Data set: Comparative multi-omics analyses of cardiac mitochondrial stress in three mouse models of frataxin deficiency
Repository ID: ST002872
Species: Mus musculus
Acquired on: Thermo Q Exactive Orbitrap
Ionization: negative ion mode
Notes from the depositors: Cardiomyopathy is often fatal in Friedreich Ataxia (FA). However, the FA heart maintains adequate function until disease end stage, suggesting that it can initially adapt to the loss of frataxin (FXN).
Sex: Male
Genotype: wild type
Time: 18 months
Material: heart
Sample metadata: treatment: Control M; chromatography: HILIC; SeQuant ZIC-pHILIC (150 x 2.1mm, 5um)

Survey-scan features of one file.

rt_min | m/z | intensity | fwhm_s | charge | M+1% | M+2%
12.03 | 217.119 | 2.5e4 | 7 | - | - | -
12.03 | 117.075 | 2.2e4 | 36 | - | - | -
12.03 | 185.045 | 2.1e4 | 35 | - | - | -
12.03 | 144.992 | 1.6e4 | 16 | - | - | -
12.05 | 366.965 | 7.3e4 | 12 | - | - | -
12.05 | 390.044 | 6.7e4 | 15 | - | - | -
12.05 | 486.043 | 6.3e4 | 18 | - | - | -
12.05 | 150.991 | 5.4e4 | 86 | - | - | -
12.05 | 116.983 | 4.4e4 | 43 | - | - | -
12.05 | 169.050 | 3.7e4 | 50 | - | - | -
12.05 | 310.994 | 3.0e4 | 11 | - | - | -
12.05 | 179.997 | 2.7e4 | 42 | - | - | -
12.05 | 252.997 | 2.2e4 | 16 | - | - | -
12.05 | 430.052 | 2.0e4 | 9 | - | - | -
12.05 | 105.038 | 1.9e4 | 31 | - | - | -
12.05 | 92.034 | 1.6e4 | 12 | - | - | -
12.08 | 709.029 | 1.1e5 | 12 | - | - | -
12.08 | 328.995 | 5.2e4 | 18 | - | - | -
12.08 | 154.026 | 4.4e4 | 102 | - | - | -
12.08 | 250.973 | 4.4e4 | 18 | - | - | -
12.08 | 85.757 | 3.9e4 | 11 | - | - | -
12.08 | 268.974 | 3.2e4 | 15 | - | - | -
12.08 | 678.034 | 3.0e4 | 11 | - | - | -
12.08 | 114.030 | 2.9e4 | 58 | - | - | -
12.08 | 157.014 | 2.6e4 | 18 | - | - | -
12.08 | 552.982 | 2.2e4 | 10 | - | - | -
12.08 | 188.035 | 2.1e4 | 54 | - | - | -
12.08 | 115.023 | 1.9e4 | 30 | - | - | -
12.08 | 181.050 | 1.9e4 | 30 | - | - | -
12.08 | 112.047 | 1.7e4 | 29 | - | - | -
12.10 | 538.978 | 9.0e4 | 12 | - | - | -
12.10 | 271.931 | 7.1e4 | 16 | - | - | -
12.10 | 268.937 | 5.0e4 | 14 | - | - | -
12.10 | 828.065 | 3.4e4 | 9 | - | - | -
12.10 | 573.039 | 3.0e4 | 7 | - | - | -
12.10 | 351.006 | 2.9e4 | 9 | - | - | -
12.10 | 171.314 | 2.3e4 | 5 | - | - | -
12.10 | 114.002 | 2.3e4 | 49 | - | - | -
12.10 | 170.701 | 2.2e4 | 6 | - | - | -
12.12 | 170.946 | 6.9e4 | 12 | - | - | -
12.12 | 141.019 | 5.1e4 | 11 | - | - | -
12.12 | 266.089 | 3.6e4 | 81 | - | - | -
12.12 | 730.077 | 3.4e4 | 9 | - | - | -
12.12 | 196.061 | 3.0e4 | 123 | - | - | -
12.12 | 125.900 | 2.9e4 | 49 | - | - | -
12.12 | 656.052 | 2.7e4 | 7 | - | - | -
12.12 | 177.048 | 2.3e4 | 20 | - | - | -
12.12 | 595.020 | 2.0e4 | 10 | - | - | -
12.12 | 163.061 | 1.9e4 | 34 | - | - | -
12.12 | 281.031 | 1.6e4 | 7 | - | - | -
12.14 | 234.002 | 4.0e4 | 18 | - | - | -
12.14 | 122.976 | 2.9e4 | 46 | - | - | -
12.14 | 191.035 | 2.2e4 | 58 | - | - | -
12.14 | 199.134 | 1.8e4 | 37 | - | - | -
12.16 | 448.113 | 8.8e4 | 15 | - | - | -
12.16 | 182.013 | 7.2e4 | 16 | - | - | -
12.16 | 506.020 | 4.6e4 | 16 | - | - | -
12.16 | 354.026 | 3.0e4 | 11 | - | - | -
12.16 | 120.035 | 2.8e4 | 50 | - | - | -
12.16 | 620.126 | 2.6e4 | 8 | - | - | -
12.16 | 348.059 | 2.4e4 | 11 | - | - | -
12.18 | 112.040 | 1.2e5 | 443 | - | - | -
12.18 | 154.014 | 7.8e4 | 351 | - | - | -
12.18 | 155.035 | 4.8e4 | 356 | - | - | -
12.18 | 211.001 | 2.9e4 | 18 | - | - | -
12.18 | 153.055 | 2.7e4 | 20 | - | - | -
12.18 | 104.043 | 2.2e4 | 31 | - | - | -
12.18 | 197.045 | 1.9e4 | 23 | - | - | -
12.18 | 130.060 | 1.8e4 | 13 | - | - | -
12.18 | 110.044 | 1.8e4 | 21 | - | - | -
12.18 | 144.045 | 1.7e4 | 28 | - | - | -
12.20 | 475.046 | 6.4e4 | 11 | - | - | -
12.20 | 554.055 | 4.1e4 | 6 | - | - | -
12.20 | 222.015 | 3.7e4 | 33 | - | - | -
12.20 | 202.987 | 3.2e4 | 58 | - | - | -
12.20 | 313.044 | 2.7e4 | 10 | - | - | -
12.20 | 149.988 | 2.4e4 | 14 | - | - | -
12.20 | 148.023 | 1.8e4 | 6 | - | - | -
12.20 | 193.062 | 1.8e4 | 16 | - | - | -
12.20 | 207.009 | 1.7e4 | 9 | - | - | -
12.20 | 169.098 | 1.7e4 | 9 | - | - | -
12.22 | 427.088 | 3.4e4 | 9 | - | - | -
12.22 | 177.048 | 2.1e4 | 9 | - | - | -
12.22 | 153.067 | 1.9e4 | 18 | - | - | -
12.24 | 171.041 | 4.0e4 | 23 | - | - | -
12.24 | 404.024 | 3.8e4 | 9 | - | - | -
12.24 | 175.039 | 2.0e4 | 15 | - | - | -
12.24 | 152.071 | 1.8e4 | 20 | - | - | -
12.24 | 337.055 | 1.8e4 | 5 | - | - | -
12.24 | 118.030 | 1.6e4 | 14 | - | - | -
12.26 | 139.051 | 4.3e4 | 411 | - | - | -
12.26 | 202.026 | 3.2e4 | 58 | - | - | -
12.26 | 211.025 | 2.1e4 | 8 | - | - | -
12.29 | 598.036 | 7.8e4 | 13 | - | - | -
12.29 | 421.064 | 5.3e4 | 9 | - | - | -
12.29 | 366.067 | 4.2e4 | 10 | - | - | -
12.29 | 151.514 | 4.2e4 | 11 | - | - | -
12.29 | 620.017 | 2.7e4 | 15 | - | - | -
12.29 | 192.990 | 2.5e4 | 30 | - | - | -
12.29 | 470.037 | 2.3e4 | 10 | - | - | -
12.29 | 273.038 | 2.2e4 | 9 | - | - | -
12.29 | 422.954 | 1.9e4 | 6 | - | - | -
12.29 | 391.033 | 1.9e4 | 14 | - | - | -
12.29 | 137.044 | 1.6e4 | 18 | - | - | -
12.31 | 232.010 | 9.6e4 | 11 | - | - | -
12.31 | 325.014 | 6.1e4 | 16 | - | - | -
12.31 | 120.981 | 4.9e4 | 11 | - | - | -
12.31 | 89.021 | 4.1e4 | 35 | - | - | -
12.31 | 514.068 | 3.3e4 | 8 | - | - | -
12.31 | 103.004 | 3.1e4 | 55 | - | - | -
12.31 | 567.062 | 3.0e4 | 9 | - | - | -
12.31 | 119.030 | 1.9e4 | 50 | - | - | -
12.33 | 637.057 | 1.2e5 | 10 | 1 | 20 | -
12.33 | 515.055 | 8.9e4 | 11 | - | - | -
12.33 | 533.066 | 5.6e4 | 9 | 1 | 51 | -
12.33 | 152.010 | 4.7e4 | 10 | - | - | -
12.33 | 750.057 | 3.9e4 | 9 | - | - | -
12.33 | 411.048 | 2.0e4 | 6 | - | - | -
12.33 | 466.111 | 2.0e4 | 5 | - | - | -
12.33 | 199.097 | 1.5e4 | 9 | - | - | -
12.35 | 613.139 | 1.3e5 | 14 | 1 | 28 | -
12.35 | 165.040 | 1.2e5 | 19 | - | - | -
12.35 | 853.050 | 9.7e4 | 11 | 1 | 25 | -
12.35 | 508.011 | 8.5e4 | 13 | 1 | 24 | -
12.35 | 659.039 | 3.9e4 | 9 | - | - | -
12.35 | 523.989 | 2.8e4 | 13 | - | - | -
12.35 | 682.104 | 2.6e4 | 10 | - | - | -
12.35 | 191.028 | 1.7e4 | 10 | - | - | -
12.35 | 147.035 | 1.6e4 | 9 | - | - | -
12.35 | 97.041 | 1.5e4 | 15 | - | - | -
12.37 | 448.004 | 1.3e5 | 14 | - | - | -
12.37 | 435.054 | 1.1e5 | 11 | - | - | -
12.37 | 127.999 | 8.0e4 | 9 | - | - | -
12.37 | 387.117 | 5.8e4 | 14 | - | - | -
12.37 | 409.043 | 4.1e4 | 20 | - | - | -
12.37 | 150.001 | 3.8e4 | 33 | - | - | -
12.37 | 427.053 | 3.4e4 | 23 | - | - | -
12.37 | 128.040 | 3.3e4 | 24 | - | - | -
12.37 | 875.032 | 2.9e4 | 9 | - | - | -
12.37 | 203.067 | 2.8e4 | 24 | - | - | -
12.37 | 730.061 | 2.8e4 | 9 | - | - | -
12.37 | 181.025 | 2.4e4 | 68 | - | - | -
12.37 | 112.055 | 2.0e4 | 13 | - | - | -
12.39 | 670.057 | 3.4e4 | 8 | - | - | -
12.39 | 128.031 | 3.0e4 | 10 | - | - | -
12.39 | 665.214 | 2.6e4 | 25 | - | - | -
12.39 | 261.016 | 2.1e4 | 10 | - | - | -
12.39 | 143.054 | 1.9e4 | 8 | - | - | -
12.39 | 666.062 | 1.9e4 | 6 | - | - | -
12.39 | 119.039 | 1.8e4 | 16 | - | - | -
12.39 | 144.038 | 1.7e4 | 9 | - | - | -
12.39 | 128.072 | 1.6e4 | 9 | - | - | -
12.39 | 148.023 | 1.6e4 | 13 | - | - | -
12.41 | 361.018 | 6.1e4 | 11 | - | - | -
12.41 | 168.991 | 4.3e4 | 15 | - | - | -
12.41 | 187.015 | 1.9e4 | 11 | - | - | -
12.43 | 85.029 | 1.1e5 | 26 | - | - | -
12.43 | 453.065 | 5.4e4 | 13 | - | - | -
12.43 | 116.934 | 3.7e4 | 378 | - | - | -
12.43 | 112.012 | 3.1e4 | 18 | - | - | -
12.43 | 194.906 | 2.4e4 | 16 | - | - | -
12.43 | 149.988 | 2.3e4 | 10 | - | - | -
12.43 | 190.051 | 2.3e4 | 59 | - | - | -
12.43 | 132.982 | 2.2e4 | 19 | - | - | -
12.43 | 204.030 | 2.1e4 | 10 | - | - | -
12.43 | 118.005 | 2.1e4 | 6 | - | - | -
12.43 | 166.054 | 1.7e4 | 13 | - | - | -
12.43 | 223.020 | 1.5e4 | 6 | - | - | -
12.45 | 186.041 | 6.4e4 | 11 | - | - | -
12.45 | 270.102 | 6.3e4 | 83 | - | - | -
12.45 | 628.055 | 4.4e4 | 10 | - | - | -
12.45 | 441.069 | 2.2e4 | 10 | - | - | -
12.45 | 317.038 | 1.8e4 | 13 | - | - | -
12.45 | 117.075 | 1.8e4 | 11 | - | - | -
12.45 | 180.041 | 1.6e4 | 13 | - | - | -
12.45 | 129.014 | 1.5e4 | 13 | - | - | -
12.47 | 134.895 | 8.4e4 | 23 | - | - | -
12.47 | 83.014 | 3.4e4 | 26 | - | - | -
12.47 | 136.891 | 2.8e4 | 20 | - | - | -
12.47 | 130.998 | 2.7e4 | 15 | - | - | -
12.47 | 177.048 | 2.3e4 | 9 | - | - | -
12.47 | 204.999 | 2.2e4 | 15 | - | - | -
12.47 | 164.994 | 1.9e4 | 10 | - | - | -
12.47 | 109.008 | 1.7e4 | 8 | - | - | -
12.47 | 327.114 | 1.6e4 | 10 | - | - | -
12.50 | 290.034 | 6.4e4 | 6 | - | - | -
12.50 | 421.039 | 4.4e4 | 6 | - | - | -
12.50 | 180.030 | 4.1e4 | 73 | - | - | -
12.50 | 369.021 | 2.5e4 | 6 | - | - | -
12.50 | 130.060 | 2.1e4 | 13 | - | - | -
12.50 | 439.049 | 1.9e4 | 5 | - | - | -
12.50 | 162.056 | 1.9e4 | 16 | - | - | -
12.50 | 110.001 | 1.6e4 | 13 | - | - | -
12.52 | 207.014 | 8.0e4 | 40 | - | - | -
12.52 | 545.981 | 3.9e4 | 8 | - | - | -
12.52 | 193.035 | 2.6e4 | 20 | - | - | -
12.52 | 139.023 | 2.3e4 | 28 | - | - | -
12.52 | 774.068 | 2.1e4 | 8 | - | - | -
12.52 | 135.056 | 2.0e4 | 26 | - | - | -
12.52 | 169.098 | 2.0e4 | 20 | - | - | -
